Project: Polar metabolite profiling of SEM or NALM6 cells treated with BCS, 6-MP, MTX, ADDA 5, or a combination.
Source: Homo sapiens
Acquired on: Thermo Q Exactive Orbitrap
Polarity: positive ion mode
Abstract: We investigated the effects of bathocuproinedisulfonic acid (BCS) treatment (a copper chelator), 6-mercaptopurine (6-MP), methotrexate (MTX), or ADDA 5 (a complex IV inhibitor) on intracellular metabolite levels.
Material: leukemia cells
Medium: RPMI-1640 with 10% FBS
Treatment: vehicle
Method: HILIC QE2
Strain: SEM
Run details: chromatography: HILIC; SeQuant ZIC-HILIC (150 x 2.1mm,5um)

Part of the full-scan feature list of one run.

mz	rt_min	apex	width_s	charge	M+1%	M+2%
331.077	11.07	7.6e5	33	-	-	-
229.045	11.07	5.5e5	12	-	-	-
366.102	11.07	5.1e5	18	-	-	-
310.076	11.07	3.9e5	65	-	-	-
286.055	11.07	2.8e5	18	-	-	-
424.108	11.07	2.5e5	37	-	-	-
214.091	11.07	2.4e5	192	-	-	-
370.097	11.07	1.9e5	59	-	-	-
253.045	11.07	1.8e5	15	-	-	-
746.097	11.07	1.7e5	15	-	-	-
896.062	11.07	1.5e5	13	-	-	-
190.050	11.07	1.4e5	475	-	-	-
380.081	11.07	1.4e5	61	-	-	-
436.107	11.07	1.4e5	83	-	-	-
404.081	11.07	1.2e5	15	-	-	-
282.081	11.09	4.7e5	16	-	-	-
252.071	11.09	2.6e5	18	-	-	-
222.061	11.09	2.4e5	28	-	-	-
336.103	11.09	2.4e5	21	-	-	-
589.043	11.09	2.2e5	19	-	-	-
81.998	11.09	1.6e5	6	-	-	-
567.061	11.09	1.5e5	12	-	-	-
335.059	11.09	1.4e5	18	-	-	-
753.969	11.09	1.4e5	16	-	-	-
113.023	11.09	1.3e5	21	-	-	-
200.184	11.09	1.2e5	475	-	-	-
584.088	11.12	1.3e6	15	1	17	-
216.087	11.12	3.8e5	10	-	-	-
180.050	11.12	3.1e5	13	-	-	-
275.039	11.12	3.1e5	16	-	-	-
479.114	11.12	2.9e5	24	-	-	-
97.028	11.12	2.1e5	15	-	-	-
364.087	11.12	2.0e5	21	-	-	-
410.025	11.12	1.2e5	13	-	-	-
236.124	11.14	5.1e5	18	-	-	-
589.009	11.14	3.7e5	19	-	-	-
546.999	11.14	2.2e5	18	-	-	-
305.061	11.14	1.3e5	16	-	-	-
476.100	11.14	1.3e5	16	-	-	-
333.092	11.17	1.0e6	15	1	15	-
314.107	11.17	5.5e5	22	-	-	-
422.035	11.17	5.2e5	16	-	-	-
627.948	11.17	2.8e5	21	-	-	-
461.103	11.17	2.8e5	16	-	-	-
551.952	11.17	2.5e5	24	-	-	-
262.056	11.17	1.6e5	37	-	-	-
480.098	11.17	1.3e5	55	-	-	-
912.004	11.17	1.3e5	9	-	-	-
497.125	11.17	1.3e5	77	-	-	-
287.039	11.17	1.2e5	18	-	-	-
393.113	11.17	1.2e5	33	-	-	-
334.076	11.19	6.9e5	53	-	-	-
291.129	11.19	5.8e5	13	-	-	-
277.066	11.19	4.5e5	30	-	-	-
759.973	11.19	2.8e5	24	-	-	-
422.092	11.19	2.2e5	44	-	-	-
376.086	11.19	1.7e5	38	-	-	-
426.990	11.19	1.3e5	22	-	-	-
348.070	11.21	8.0e5	27	-	-	-
232.014	11.21	2.0e5	27	-	-	-
268.066	11.21	1.9e5	16	-	-	-
261.060	11.21	1.4e5	35	-	-	-
407.129	11.24	2.7e5	19	-	-	-
348.092	11.24	1.9e5	31	-	-	-
246.985	11.24	1.8e5	37	-	-	-
304.077	11.24	1.3e5	9	-	-	-
352.087	11.26	6.2e5	71	-	-	-
318.045	11.26	1.4e5	10	-	-	-
317.061	11.29	4.1e5	18	-	-	-
335.071	11.31	7.2e5	16	1	16	-
251.087	11.31	5.7e5	18	-	-	-
387.064	11.31	5.5e5	43	-	-	-
442.063	11.31	3.1e5	40	-	-	-
438.123	11.31	1.7e5	16	-	-	-
303.047	11.31	1.6e5	16	-	-	-
355.097	11.31	1.2e5	33	-	-	-
359.069	11.34	5.5e5	15	-	-	-
159.040	11.34	3.5e5	12	-	-	-
164.055	11.34	2.5e5	16	-	-	-
342.081	11.34	1.3e5	31	-	-	-
199.032	11.36	1.2e6	12	-	-	-
206.114	11.36	5.4e5	36	-	-	-
155.081	11.36	2.8e5	34	-	-	-
88.039	11.36	2.7e5	13	-	-	-
334.087	11.36	2.3e5	19	-	-	-
116.034	11.36	1.4e5	21	-	-	-
363.066	11.39	4.0e5	18	-	-	-
319.113	11.39	1.5e5	13	-	-	-
744.082	11.39	1.2e5	9	-	-	-
269.038	11.41	4.8e5	12	-	-	-
211.035	11.41	3.5e5	13	-	-	-
308.061	11.41	2.4e5	19	-	-	-
202.035	11.41	2.1e5	15	-	-	-
362.118	11.41	1.6e5	13	-	-	-
447.018	11.41	1.6e5	31	-	-	-
330.044	11.41	1.4e5	35	-	-	-
391.043	11.44	5.2e5	15	1	16	-
181.024	11.44	2.9e5	13	-	-	-
375.114	11.44	2.7e5	12	-	-	-
316.066	11.44	2.7e5	49	-	-	-
243.050	11.44	1.9e5	16	-	-	-
467.114	11.44	1.7e5	61	-	-	-
194.085	11.44	1.3e5	166	-	-	-
365.069	11.46	5.4e5	15	-	-	-
307.065	11.46	2.8e5	13	-	-	-
360.113	11.46	2.8e5	13	-	-	-
395.999	11.46	1.5e5	13	-	-	-
277.103	11.49	1.6e6	12	1	10	-
477.099	11.49	1.2e5	39	-	-	-
189.051	11.51	7.2e5	43	-	-	-
475.068	11.51	1.2e5	15	-	-	-
242.642	11.54	9.1e5	16	2	22	-
350.155	11.54	4.8e5	12	1	17	-
343.053	11.54	2.5e5	10	-	-	-
495.109	11.54	2.3e5	37	-	-	-
287.087	11.54	2.1e5	15	-	-	-
631.169	11.54	1.3e5	6	-	-	-
230.027	11.56	1.2e6	28	1	8	-
147.029	11.56	8.3e5	40	-	-	-
231.061	11.56	6.9e5	40	-	-	-
246.001	11.56	2.7e5	30	-	-	-
404.024	11.56	2.4e5	18	-	-	-
470.114	11.56	2.3e5	53	-	-	-
162.040	11.56	2.3e5	61	-	-	-
271.054	11.56	1.4e5	31	-	-	-
484.276	11.56	1.2e5	15	-	-	-
253.103	11.59	8.2e5	51	-	-	-
207.061	11.59	4.3e5	53	-	-	-
129.018	11.59	2.8e5	43	-	-	-
183.040	11.59	2.6e5	19	-	-	-
172.024	11.59	2.2e5	39	-	-	-
144.029	11.59	1.4e5	68	-	-	-
181.008	11.61	5.3e5	27	-	-	-
361.087	11.61	3.8e5	21	-	-	-
251.027	11.64	2.5e5	15	-	-	-
252.993	11.64	2.4e5	33	-	-	-
645.130	11.64	1.4e5	15	-	-	-
451.119	11.66	5.7e5	21	1	19	-
537.038	11.69	2.2e5	33	-	-	-
469.130	11.69	2.1e5	22	-	-	-
513.120	11.69	1.9e5	36	-	-	-
410.092	11.69	1.7e5	24	-	-	-
474.085	11.71	2.7e5	16	-	-	-
434.092	11.71	2.0e5	22	-	-	-
275.051	11.73	2.0e5	13	-	-	-
216.050	11.76	1.6e6	12	1	9	-
236.124	11.76	1.4e6	21	1	11	-
346.087	11.76	7.4e5	16	1	12	-
617.947	11.76	3.0e5	18	-	-	-
405.075	11.76	1.8e5	19	-	-	-
437.104	11.76	1.6e5	27	-	-	-
210.196	11.76	1.4e5	323	-	-	-
260.040	11.78	1.0e6	12	1	10	-
383.092	11.78	5.6e5	30	1	17	-
386.080	11.78	4.6e5	13	-	-	-
598.000	11.78	3.8e5	22	1	22	-
274.066	11.78	1.7e5	13	-	-	-
267.118	11.78	1.5e5	30	-	-	-
457.072	11.78	1.3e5	24	-	-	-
319.077	11.81	5.7e5	16	1	11	-
320.108	11.81	4.6e5	12	-	-	-
302.098	11.81	3.9e5	13	-	-	-
740.009	11.81	3.3e5	13	1	31	-
336.092	11.81	2.6e5	21	-	-	-
174.998	11.81	2.5e5	24	-	-	-
268.066	11.81	2.1e5	19	-	-	-
211.019	11.81	1.7e5	24	-	-	-
706.224	11.81	1.4e5	37	-	-	-
348.075	11.83	3.6e5	16	-	-	-
220.093	11.83	3.5e5	13	-	-	-
233.027	11.83	2.8e5	12	-	-	-
240.050	11.83	2.6e5	13	-	-	-
269.038	11.83	1.9e5	21	-	-	-
618.323	11.83	1.5e5	10	-	-	-
338.071	11.86	5.0e5	22	-	-	-
226.034	11.86	2.0e5	13	-	-	-
244.045	11.88	8.1e5	13	1	9	-
443.051	11.88	6.0e5	12	1	25	-
165.051	11.88	3.7e5	15	-	-	-
323.045	11.88	3.6e5	10	-	-	-
465.033	11.88	2.6e5	15	1	28	-
613.157	11.88	1.8e5	18	-	-	-
124.024	11.88	1.6e5	15	-	-	-
211.035	11.88	1.6e5	15	-	-	-
274.040	11.88	1.4e5	13	-	-	-
194.030	11.88	1.3e5	15	-	-	-
375.001	11.88	1.2e5	10	-	-	-
289.066	11.91	3.5e5	19	-	-	-
156.991	11.91	2.3e5	13	-	-	-
200.040	11.91	1.5e5	13	-	-	-
164.067	11.93	1.1e6	15	1	12	14
619.165	11.93	6.1e5	13	1	20	-
82.014	11.93	3.2e5	15	-	-	-
190.119	11.93	2.2e5	48	-	-	-
506.077	11.93	2.1e5	18	-	-	-
705.938	11.93	1.5e5	24	-	-	-
197.023	11.93	1.5e5	15	-	-	-
115.039	11.93	1.5e5	37	-	-	-
195.025	11.96	1.0e6	13	-	-	-
126.055	11.96	8.9e5	37	1	9	-
